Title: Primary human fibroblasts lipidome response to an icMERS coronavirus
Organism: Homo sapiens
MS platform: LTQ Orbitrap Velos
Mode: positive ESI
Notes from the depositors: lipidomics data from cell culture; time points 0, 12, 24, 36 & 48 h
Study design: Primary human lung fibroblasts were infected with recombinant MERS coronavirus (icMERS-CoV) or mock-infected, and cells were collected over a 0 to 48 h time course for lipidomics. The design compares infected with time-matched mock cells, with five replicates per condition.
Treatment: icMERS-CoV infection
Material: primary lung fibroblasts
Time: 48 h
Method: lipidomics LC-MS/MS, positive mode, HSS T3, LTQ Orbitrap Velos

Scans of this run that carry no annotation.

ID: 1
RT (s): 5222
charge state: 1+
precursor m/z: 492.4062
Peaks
475.4444 999 / 447.4671 831 / 474.3421 804 / 434.2126 391 / 389.3098 279 / 483.3414 243 /
433.1598 227 / 435.3264 209 / 270.2351 185 / 418.3939 184 / 410.2310 162 / 321.3116 139 /
432.2396 134 / 484.0096 117 / 456.3712 106 / 325.3813 106 / 414.3090 104 / 404.2320 101 /
429.5068 100 / 316.2828 99 / 451.1792 96 / 457.3296 86 / 448.9106 85 / 362.2253 80 /
464.4208 80 / 184.0694 79 / 265.1043 77 / 167.1956 76
//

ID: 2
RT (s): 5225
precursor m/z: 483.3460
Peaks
465.4118 999 / 466.3933 815 / 423.3023 344 / 425.2456 260 / 237.2786 147 / 398.3027 137 /
301.3321 130 / 399.2258 118 / 401.2939 96 / 335.1116 94 / 453.2089 93 / 309.3184 89 /
424.2578 89 / 343.2516 87 / 475.4226 84 / 227.1498 81 / 263.2437 81 / 447.4091 80 /
474.6750 77 / 254.0908 70 / 395.2276 70 / 251.2239 70 / 396.4321 69 / 381.3726 66 /
329.3537 65 / 344.2985 64 / 454.2658 63 / 383.7181 60
//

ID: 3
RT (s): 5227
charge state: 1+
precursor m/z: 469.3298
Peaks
469.3361 999 / 329.1885 184 / 451.3450 137 / 452.4431 99 / 409.3502 70 / 330.2263 27 /
408.6576 26 / 410.2880 25 / 460.0928 24 / 411.2351 21 / 427.2655 20 / 450.5289 18 /
387.1328 14 / 157.0623 12 / 171.0012 12 / 287.0118 11 / 461.0289 11 / 439.3435 11 /
194.9840 9 / 407.4534 9 / 339.1816 8 / 445.4470 8 / 153.9828 8 / 430.3208 7 /
209.0607 7 / 363.2315 6 / 225.0829 6 / 297.2625 6
//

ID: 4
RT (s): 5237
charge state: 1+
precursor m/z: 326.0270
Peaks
266.0974 999 / 308.2567 544 / 267.1347 430 / 289.3177 187 / 268.2227 139 / 307.3107 133 /
309.3375 127 / 257.2910 89 / 284.1285 85 / 283.1723 75 / 248.2541 73 / 294.3079 70 /
261.1514 65 / 316.9208 57 / 147.1411 53 / 166.0928 48 / 98.0883 47 / 269.1705 44 /
183.0896 40 / 244.1445 39 / 228.2867 37 / 226.1921 34 / 241.1862 34 / 281.9974 33 /
210.1971 33 / 181.0014 31 / 199.1987 30 / 179.1793 29
//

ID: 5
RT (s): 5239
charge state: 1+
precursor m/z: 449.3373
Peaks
431.3571 999 / 291.1480 609 / 290.3041 554 / 141.0591 478 / 142.1000 293 / 389.2077 256 /
364.0136 231 / 289.3269 220 / 391.2635 219 / 390.3773 183 / 85.0383 175 / 309.2461 169 /
308.2859 147 / 432.4177 143 / 441.1254 136 / 433.1714 131 / 99.0452 123 / 413.4764 101 /
373.2677 97 / 405.3450 97 / 143.1315 90 / 339.3597 83 / 393.2799 79 / 109.0485 73 /
319.1442 69 / 377.3934 67 / 414.3796 66 / 420.4729 65
//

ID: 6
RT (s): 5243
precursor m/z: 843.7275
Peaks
184.0063 999 / 825.8705 394 / 587.6206 84 / 784.7838 76 / 785.6759 70 / 783.8062 69 /
758.7983 67 / 816.8490 39 / 185.1333 36 / 573.7023 33 / 630.5208 29 / 782.0712 28 /
668.5680 25 / 186.0457 21 / 801.5224 20
//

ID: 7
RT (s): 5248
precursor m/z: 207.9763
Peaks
207.9767 999 / 166.0863 22 / 190.1237 13 / 90.9691 9 / 185.1248 9 / 190.1588 9 /
166.9871 8 / 129.0443 8 / 93.9073 7
//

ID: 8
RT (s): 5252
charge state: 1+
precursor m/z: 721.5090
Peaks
183.9968 999 / 703.8261 833 / 661.6972 304 / 685.8477 256 / 703.0574 235 / 676.5742 220 /
686.8759 195 / 597.6619 181 / 704.7921 167 / 636.4611 147 / 661.0446 146 / 659.4934 146 /
575.8273 125 / 635.4752 115 / 595.5419 115 / 349.8506 112 / 705.6613 109 / 663.6130 107 /
501.5515 106 / 361.2949 100 / 355.2683 97 / 639.6783 97 / 677.5883 94 / 662.6379 93 /
536.5536 92 / 589.6069 88 / 469.4221 86 / 464.4658 84
//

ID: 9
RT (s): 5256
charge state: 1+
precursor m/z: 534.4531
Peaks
516.6024 999 / 474.3178 738 / 517.5298 477 / 476.3776 369 / 475.3562 337 / 525.8108 298 /
492.2428 268 / 449.4301 181 / 498.5684 163 / 309.2921 155 / 471.3023 146 / 450.2867 142 /
346.3989 142 / 403.3740 140 / 477.3644 131 / 518.2684 130 / 433.3923 126 / 436.7378 125 /
480.1935 124 / 499.5700 119 / 424.2614 117 / 489.3323 117 / 222.1016 114 / 387.3495 106 /
408.3281 104 / 324.3829 99 / 461.5193 97 / 493.2139 96
//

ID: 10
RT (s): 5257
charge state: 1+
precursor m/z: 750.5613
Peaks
626.7489 999 / 732.7143 724 / 690.6773 619 / 184.0603 600 / 184.9594 400 / 364.3788 347 /
390.3701 340 / 692.0496 199 / 361.2944 197 / 267.2349 167 / 508.4156 166 / 707.6800 154 /
665.2240 150 / 607.5184 131 / 627.6642 122 / 663.9709 116 / 387.3965 116 / 453.3503 113 /
565.6007 104 / 473.5344 102 / 505.5927 100 / 651.4535 92 / 561.2932 92 / 701.5965 90 /
693.0184 89 / 716.0056 87 / 674.6123 84 / 615.4764 81
//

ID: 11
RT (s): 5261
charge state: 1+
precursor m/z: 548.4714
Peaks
531.5379 999 / 475.5634 800 / 530.6068 688 / 539.9111 402 / 489.3904 348 / 306.2164 239 /
474.8499 210 / 418.4050 174 / 488.5119 132 / 305.3098 132 / 474.0254 125 / 490.4835 119 /
513.3663 117 / 436.5156 108 / 487.7730 93 / 460.3537 93 / 417.1738 92 / 464.2056 82 /
463.1061 80 / 532.7063 76 / 299.3373 76 / 432.9924 72 / 486.5188 72 / 467.3886 63 /
431.2682 63 / 404.4872 61 / 419.2787 60 / 512.5919 56
//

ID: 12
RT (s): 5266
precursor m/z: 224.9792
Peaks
224.9792 999 / 166.9576 133 / 179.0273 48 / 138.0007 33 / 183.1131 15 / 162.0007 15 /
196.9668 12 / 164.9229 10 / 184.9683 10 / 197.0387 8 / 166.9795 7 / 105.0331 6 /
207.9760 6
//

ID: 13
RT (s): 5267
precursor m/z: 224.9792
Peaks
207.1693 999 / 179.1083 911 / 184.0930 399 / 183.0775 228 / 167.1413 196 / 165.2080 180 /
182.1480 111 / 137.1678 77 / 121.0873 68 / 125.0621 59 / 193.1888 55 / 133.1716 46 /
124.0453 39 / 180.0117 30
//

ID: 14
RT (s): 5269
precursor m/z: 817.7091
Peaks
184.0154 999 / 799.8644 455 / 185.0062 199 / 186.0600 97 / 757.7184 74 / 732.3762 49 /
758.7313 34 / 645.4886 31 / 693.8152 29 / 800.9541 29 / 733.0759 28 / 653.6688 23
//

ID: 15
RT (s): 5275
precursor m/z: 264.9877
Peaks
222.9773 999 / 264.9876 739 / 223.9786 710 / 224.9794 267 / 221.9935 77 / 207.0029 30 /
247.9721 26 / 133.1417 20
//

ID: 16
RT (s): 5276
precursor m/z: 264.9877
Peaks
132.1464 999 / 133.0733 952 / 247.3055 913 / 134.1496 366 / 180.9485 242 / 207.1766 185 /
223.0811 132 / 147.0411 116 / 209.1349 112 / 221.1575 93 / 177.1119 88 / 237.2330 82 /
127.0175 75 / 246.2459 71 / 229.1911 62 / 147.9569 59 / 248.2866 57 / 249.2823 51 /
151.1007 44 / 97.0955 39 / 220.1345 39 / 168.1357 36 / 175.1742 36 / 121.0412 35 /
125.0996 34 / 189.2072 33 / 149.1427 32 / 224.1457 27
//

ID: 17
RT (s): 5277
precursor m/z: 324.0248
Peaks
263.8069 999 / 265.1090 969 / 179.1166 391 / 307.2940 384 / 305.3373 381 / 296.3704 245 /
266.1148 199 / 268.0627 178 / 183.1621 171 / 282.1821 160 / 179.9852 146 / 292.2520 111 /
250.2279 107 / 252.1975 107 / 210.2680 105 / 228.2657 105 / 181.1158 103 / 289.3214 103 /
107.9601 98 / 219.0839 96 / 279.2990 89 / 278.2949 87 / 225.0042 84 / 242.2978 77 /
222.2280 76 / 121.0816 75 / 123.0793 74 / 308.1689 73
//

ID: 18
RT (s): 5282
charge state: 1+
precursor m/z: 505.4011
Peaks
487.4487 999 / 488.4438 321 / 447.3551 311 / 496.2854 226 / 445.3458 212 / 497.1709 169 /
423.2729 129 / 461.5004 128 / 179.1186 98 / 463.3750 97 / 417.2930 94 / 225.1385 89 /
489.2688 73 / 421.3888 71 / 433.9382 67 / 263.2969 65 / 462.3016 60 / 431.4704 59 /
435.3192 59 / 419.9280 58 / 469.7627 58 / 283.2479 54 / 360.2668 52 / 365.1911 52 /
411.4206 51 / 400.2329 50 / 204.1038 46 / 297.2202 46
//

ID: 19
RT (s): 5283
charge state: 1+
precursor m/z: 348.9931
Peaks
331.2976 999 / 303.1594 368 / 289.1772 314 / 332.3067 254 / 178.9474 222 / 307.0981 191 /
221.1461 190 / 291.1613 158 / 340.3345 154 / 321.2419 115 / 195.2211 110 / 313.3030 94 /
305.8362 90 / 193.1895 89 / 334.1530 70 / 247.1443 65 / 292.3217 60 / 277.0160 57 /
163.0138 56 / 330.1483 52 / 204.1822 51 / 317.1411 50 / 167.2164 47 / 261.2540 43 /
271.2082 40 / 132.8658 38 / 159.1178 35 / 314.0975 34
//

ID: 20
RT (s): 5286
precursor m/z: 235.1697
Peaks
118.0592 999 / 217.1017 203 / 193.0534 141 / 179.0501 84 / 174.9286 67 / 137.0843 66 /
207.2445 63 / 191.2018 30 / 120.9266 30 / 194.1276 24 / 191.9737 22 / 151.1671 20
//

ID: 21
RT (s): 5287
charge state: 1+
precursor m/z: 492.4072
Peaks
474.5021 999 / 447.4799 668 / 475.3878 627 / 483.7994 300 / 270.3300 218 / 434.3253 216 /
432.2502 203 / 433.2717 160 / 407.1520 133 / 386.4041 118 / 435.3269 114 / 471.6776 111 /
430.5120 93 / 405.2967 91 / 424.0948 81 / 429.2743 76 / 281.3330 76 / 392.6683 69 /
269.1289 67 / 456.2194 63 / 484.4901 59 / 292.2141 59 / 189.9268 57 / 381.3586 56 /
404.3232 55 / 139.0174 55 / 272.9780 53 / 197.0135 52
//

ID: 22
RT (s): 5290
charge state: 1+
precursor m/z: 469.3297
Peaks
469.3316 999 / 329.2192 138 / 452.3967 115 / 451.3544 110 / 409.3255 59 / 411.3323 23 /
410.3076 21 / 450.6953 19 / 330.2580 18 / 170.9591 16 / 337.2750 12 / 384.0767 10 /
385.1554 10 / 391.4276 10 / 430.7048 9 / 426.5062 9 / 387.0640 8 / 433.0984 8 /
448.3435 7 / 254.2653 7 / 429.3792 6 / 397.3083 6 / 421.5089 6 / 338.1452 6 /
335.2857 6 / 425.2628 6 / 339.1383 6 / 440.3777 5
//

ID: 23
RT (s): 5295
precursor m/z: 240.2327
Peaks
181.0438 999 / 182.0113 964 / 180.1312 456 / 223.2549 262 / 222.2282 242 / 86.0871 158 /
205.2274 155 / 199.1147 140 / 196.1806 66 / 194.2128 57 / 199.9800 46 / 105.0779 41 /
197.0830 38 / 152.1327 37 / 209.1109 33 / 81.0812 29 / 204.1023 28 / 179.1314 27 /
207.2018 27 / 150.1102 26 / 90.0385 23 / 137.0372 22
//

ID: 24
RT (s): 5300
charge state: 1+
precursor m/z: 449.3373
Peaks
389.2900 999 / 291.2097 757 / 141.1196 725 / 142.1314 670 / 290.2993 592 / 432.4318 463 /
289.3064 408 / 99.0277 382 / 391.3121 322 / 430.9247 219 / 363.9978 178 / 444.3334 160 /
347.3478 154 / 421.7164 148 / 287.2293 136 / 100.1105 130 / 309.3031 122 / 150.0108 120 /
179.1447 111 / 143.0740 111 / 390.4666 89 / 293.3608 87 / 335.4010 86 / 433.2261 80 /
149.1453 77 / 193.1173 77 / 393.3376 76 / 337.3482 72
//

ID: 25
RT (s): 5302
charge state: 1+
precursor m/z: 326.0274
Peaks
265.8912 999 / 308.3360 506 / 267.0486 449 / 307.2624 183 / 182.1140 68 / 268.1305 66 /
205.2010 64 / 198.1349 64 / 318.3554 59 / 309.3652 57 / 237.2283 56 / 183.0748 54 /
246.1868 41 / 290.0711 41 / 280.0536 40 / 253.1632 39 / 263.9884 38 / 251.1553 35 /
238.1360 33 / 184.0049 32 / 283.1753 31 / 191.2007 31 / 291.1013 30 / 97.0985 30 /
284.2453 29 / 273.2300 26 / 228.1756 26 / 138.0297 25
//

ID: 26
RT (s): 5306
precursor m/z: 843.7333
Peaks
184.0013 999 / 825.9067 536 / 785.7570 79 / 784.7333 67 / 601.7375 52 / 781.9841 45 /
587.7836 45 / 758.5775 38 / 543.6533 34 / 783.6177 33 / 813.6166 33 / 763.9313 30 /
719.6362 29 / 652.6254 27 / 827.0446 24 / 573.6958 23 / 399.6646 21 / 757.7151 21 /
658.8541 21 / 742.5980 20 / 729.8439 20
//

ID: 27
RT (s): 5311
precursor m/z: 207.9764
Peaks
207.9765 999 / 166.0873 22 / 190.1590 16 / 166.9413 11 / 199.8767 9 / 148.0776 8
//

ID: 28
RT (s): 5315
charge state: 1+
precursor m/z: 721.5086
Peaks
703.6590 999 / 184.0038 942 / 661.6044 429 / 685.7570 375 / 662.3920 330 / 636.4922 243 /
704.5704 236 / 647.6137 201 / 552.4344 200 / 299.7282 177 / 686.9824 154 / 589.5306 146 /
663.4140 143 / 185.0251 140 / 617.5005 138 / 595.5024 125 / 660.7513 123 / 669.6304 118 /
597.8433 117 / 394.2796 109 / 385.2948 103 / 397.3897 101 / 452.5532 96 / 283.2866 94 /
606.4617 89 / 678.8013 88 / 643.7540 88 / 465.4741 87
//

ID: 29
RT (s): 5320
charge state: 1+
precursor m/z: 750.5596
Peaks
184.0738 999 / 185.0776 225 / 626.5831 112 / 517.8311 43 / 238.9805 37 / 400.4414 36 /
127.1512 35 / 745.0912 35 / 452.5107 35 / 126.1501 34 / 263.8759 33 / 203.0518 31 /
403.4096 31 / 95.0920 31 / 103.8808 29
//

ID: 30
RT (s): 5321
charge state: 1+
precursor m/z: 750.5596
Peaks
626.7684 999 / 184.0844 713 / 364.3867 582 / 733.0502 481 / 390.3970 403 / 732.3598 330 /
691.6173 274 / 692.9085 249 / 609.7202 205 / 387.2684 186 / 605.7677 157 / 633.2028 149 /
707.7148 143 / 491.5959 141 / 185.1380 134 / 706.6888 132 / 646.5806 131 / 733.8250 124 /
663.3128 111 / 689.9861 110 / 610.8331 105 / 676.7167 100 / 666.5642 100 / 604.8644 87 /
497.2578 84 / 593.8279 82 / 741.0242 80 / 412.4999 80
//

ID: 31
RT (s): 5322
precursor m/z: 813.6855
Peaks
183.9869 999 / 795.8358 260 / 754.6722 150 / 753.7019 55 / 755.7238 50 / 796.6792 42 /
728.7096 41 / 585.7092 34 / 571.5206 26 / 697.6727 26 / 629.2937 23 / 545.5804 23 /
777.1431 22
//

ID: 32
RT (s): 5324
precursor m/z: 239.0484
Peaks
179.0182 999 / 221.2299 663 / 197.1228 190 / 177.2276 141 / 222.2496 110 / 133.1783 82 /
163.0705 77 / 165.1412 59 / 123.0958 56 / 195.0347 50 / 220.1202 47 / 137.1142 47 /
154.1663 47 / 178.0742 45 / 211.1812 40 / 151.1899 35 / 182.2168 34 / 181.2179 34 /
183.1696 31 / 198.1103 27 / 179.9835 24
//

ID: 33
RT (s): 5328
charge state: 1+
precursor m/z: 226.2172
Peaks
166.1172 999 / 208.2032 971 / 86.0212 494 / 209.1478 200 / 167.1878 194 / 181.0768 167 /
100.0264 126 / 203.0673 122 / 185.2234 111 / 169.1499 103 / 180.1024 102 / 123.0660 98 /
154.1339 85 / 193.9870 82 / 140.9381 81 / 97.1192 71 / 140.1039 62 / 168.1673 61 /
156.1400 60 / 209.7598 58 / 141.9677 55 / 183.2354 55 / 123.9160 55 / 162.9491 51 /
190.1518 50 / 164.0264 46 / 182.1787 45 / 100.9231 37
//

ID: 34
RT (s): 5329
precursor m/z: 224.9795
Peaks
224.9793 999 / 166.9576 168 / 179.0274 48 / 138.0006 33 / 183.1132 17 / 162.0007 16 /
196.9664 14 / 184.9684 11 / 197.0378 9 / 166.9793 8 / 164.9229 7 / 105.0333 7
//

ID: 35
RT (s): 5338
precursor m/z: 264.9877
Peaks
222.9774 999 / 264.9875 673 / 223.9786 658 / 224.9794 267 / 221.9934 79 / 247.9728 24 /
207.0033 21
//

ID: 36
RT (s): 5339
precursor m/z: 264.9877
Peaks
247.1936 999 / 133.0862 989 / 132.0138 815 / 134.1270 284 / 207.0481 220 / 181.1277 144 /
149.0518 122 / 177.1784 118 / 153.0418 113 / 205.1535 112 / 229.2117 74 / 219.2000 73 /
191.2119 69 / 164.1873 57 / 137.0675 55 / 221.2570 53 / 161.1111 50 / 187.1905 50 /
123.0857 49 / 179.2064 49 / 222.1458 47 / 155.1641 37 / 209.2484 36 / 113.0817 34 /
223.2137 26
//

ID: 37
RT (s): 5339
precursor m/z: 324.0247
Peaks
264.9877 999 / 222.9772 439 / 264.0036 399 / 138.0007 20
//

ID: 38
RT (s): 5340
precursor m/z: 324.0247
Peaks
264.1924 999 / 306.3532 827 / 265.1649 743 / 282.1941 641 / 305.3812 523 / 249.3078 281 /
179.1898 247 / 266.1645 236 / 235.2886 212 / 281.2651 200 / 165.1316 173 / 181.1392 156 /
263.2855 141 / 210.2477 115 / 232.0143 101 / 196.1294 95 / 197.1945 81 / 297.1500 79 /
237.2353 75 / 238.2196 72 / 252.2748 71 / 280.2187 68 / 246.3005 66 / 114.8955 58 /
211.1170 58 / 191.1890 57 / 294.2892 54 / 287.2684 53
//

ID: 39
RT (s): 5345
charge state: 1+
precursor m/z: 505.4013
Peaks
487.5216 999 / 445.3799 334 / 447.3846 319 / 497.0921 240 / 488.5363 216 / 419.4947 81 /
463.4822 61 / 371.3738 58 / 398.9713 57 / 469.7284 56 / 496.0788 53 / 123.1546 52 /
157.1385 49 / 379.3628 49 / 403.7785 49 / 405.2178 46 / 431.2338 46 / 147.0880 44 /
437.7349 42 / 311.1701 41 / 179.0530 39 / 373.3336 38 / 368.2383 37 / 309.1473 36 /
489.3704 36 / 442.2885 34 / 455.6986 32 / 461.3334 31
//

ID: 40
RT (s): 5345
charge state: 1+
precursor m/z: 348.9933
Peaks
288.9831 999 / 329.3394 539 / 125.1638 518 / 178.1759 504 / 118.9722 463 / 143.9157 410
//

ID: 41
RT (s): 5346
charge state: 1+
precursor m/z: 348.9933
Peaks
331.3085 999 / 151.0980 249 / 307.2094 221 / 313.2769 220 / 253.1584 173 / 332.3372 155 /
303.2574 148 / 195.1347 148 / 305.2471 141 / 265.1591 136 / 250.2716 126 / 97.0174 123 /
291.0659 118 / 261.1255 101 / 340.3514 100 / 292.2675 99 / 275.0899 93 / 178.0755 86 /
180.9648 80 / 247.2303 77 / 263.2187 70 / 237.0139 63 / 266.9792 61 / 304.1807 51 /
260.2719 51 / 167.0931 49 / 314.0887 48 / 235.2566 45
//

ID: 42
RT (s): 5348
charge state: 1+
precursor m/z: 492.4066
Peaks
474.5520 999 / 475.3163 715 / 447.3984 553 / 432.4298 489 / 434.2917 347 / 406.9943 275 /
270.2294 238 / 484.1256 221 / 433.2650 211 / 448.2853 145 / 407.7690 144 / 403.4248 129 /
473.5082 129 / 332.1312 106 / 410.4199 103 / 320.2902 102 / 387.1034 100 / 386.3531 99 /
235.1827 91 / 292.1521 89 / 435.9502 87 / 371.1514 79 / 379.2646 77 / 245.2416 73 /
380.3506 73 / 431.3740 73 / 457.4583 68 / 328.1001 67
//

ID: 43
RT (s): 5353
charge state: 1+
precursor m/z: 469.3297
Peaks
329.2285 999 / 452.3805 701 / 451.4730 646 / 409.3530 305 / 410.3348 135 / 411.2805 122 /
459.9747 105 / 430.8343 100 / 269.2185 91 / 287.0755 73 / 412.2036 67 / 330.2281 66 /
297.2962 64 / 460.9312 63 / 295.1211 62 / 416.4500 61 / 427.3958 60 / 213.0595 59 /
425.2372 58 / 367.2948 54 / 384.2513 51 / 433.4644 51 / 454.9291 48 / 426.4031 45 /
321.1407 45 / 211.1403 40 / 260.0440 40 / 353.2855 39
//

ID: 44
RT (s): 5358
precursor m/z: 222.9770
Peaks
205.2148 999 / 182.0981 347 / 177.1783 285 / 195.1599 179 / 163.1085 148 / 167.0990 123 /
151.1580 108 / 206.2387 100 / 165.1942 97 / 135.0145 87 / 139.0867 84 / 160.0823 78 /
113.1472 74 / 193.0841 72 / 180.1317 64 / 181.1728 56 / 200.0147 39 / 107.0895 37 /
123.1361 27 / 97.0606 26 / 125.9800 26
//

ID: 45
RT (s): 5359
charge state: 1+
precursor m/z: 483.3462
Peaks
466.4332 999 / 465.3619 971 / 423.3646 359 / 441.3986 265 / 425.4159 255 / 474.6681 169 /
424.3647 156 / 447.4633 154 / 329.1855 142 / 453.4646 142 / 399.1278 133 / 464.2709 123 /
343.2556 121 / 439.3441 103 / 409.4330 101 / 227.2548 94 / 451.3785 92 / 352.6972 87 /
438.4999 81 / 365.0555 70 / 136.9945 69 / 426.3802 68 / 209.2057 66 / 238.0902 66 /
239.0097 64 / 397.3118 63 / 265.2963 63 / 467.4777 62
//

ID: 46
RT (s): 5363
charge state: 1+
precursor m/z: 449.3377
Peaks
431.4926 999 / 291.2148 689 / 141.1007 573 / 290.1813 555 / 389.2489 431 / 391.3876 332 /
142.1872 273 / 309.3078 246 / 432.3614 246 / 85.1097 232 / 86.0236 175 / 407.2403 128 /
440.7284 123 / 390.2762 116 / 100.0654 106 / 367.1574 98 / 99.1190 96 / 403.4076 93 /
419.0065 78 / 376.3534 76 / 279.1439 73 / 307.3336 72 / 179.0367 69 / 195.2246 54 /
414.6514 54 / 278.1560 54 / 238.1306 53 / 433.3809 52
//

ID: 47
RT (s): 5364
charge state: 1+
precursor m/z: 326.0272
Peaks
266.0330 999 / 308.2708 587 / 267.0294 396 / 309.2377 144 / 307.1936 140 / 284.1320 80 /
268.2083 76 / 252.2118 52 / 240.2632 46 / 238.1905 45 / 279.8286 43 / 298.2085 43 /
258.0074 40 / 182.0305 40 / 282.2954 37 / 138.0817 37 / 239.1887 35 / 183.0643 35 /
181.0056 33 / 194.1577 31 / 226.1820 27 / 196.2019 24 / 256.2397 23 / 140.0087 23 /
251.0443 21
//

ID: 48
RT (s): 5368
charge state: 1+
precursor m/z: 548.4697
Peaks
475.4937 999 / 531.4736 935 / 530.5882 914 / 540.0977 877 / 490.3942 359 / 489.4082 338 /
488.3372 265 / 305.2253 220 / 463.1797 205 / 471.3904 162 / 348.4195 149 / 487.0529 139 /
461.4292 127 / 306.2524 115 / 502.6598 105 / 431.3777 87 / 485.4430 86 / 504.2752 86 /
495.7615 80 / 460.6716 76 / 312.2495 70 / 483.5882 68 / 474.2499 67 / 430.3824 65 /
351.2556 65 / 265.2337 64 / 386.1021 64 / 295.0308 63
//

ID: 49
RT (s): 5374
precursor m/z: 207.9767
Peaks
207.9766 999 / 166.0862 34 / 190.1618 12 / 179.8405 10 / 176.0692 8 / 178.9765 8
//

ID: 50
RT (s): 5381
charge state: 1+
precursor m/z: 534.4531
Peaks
474.3150 999 / 517.4905 918 / 499.3863 567 / 477.2407 343 / 475.2222 340 / 490.7839 314 /
461.2721 303 / 476.4836 296 / 506.2874 271 / 447.5445 250 / 441.5005 235 / 526.5023 210 /
446.8334 186 / 402.4461 181 / 473.4461 171 / 348.2722 170 / 488.5307 163 / 428.4143 160 /
312.2192 155 / 459.5146 149 / 452.4453 145 / 424.2937 144 / 308.3644 143 / 460.3741 136 /
471.3402 135 / 324.3576 132 / 453.3428 124 / 450.2264 124
//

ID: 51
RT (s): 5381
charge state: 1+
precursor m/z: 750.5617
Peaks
184.0738 999 / 185.0773 246 / 626.5820 105 / 186.0790 88 / 261.9396 44 / 556.8168 40 /
566.0646 40 / 353.9203 39 / 207.9611 38 / 267.9365 36 / 208.0016 36 / 106.1257 33 /
364.3244 33 / 408.7737 33 / 220.0789 32 / 615.7455 32 / 723.7525 32
//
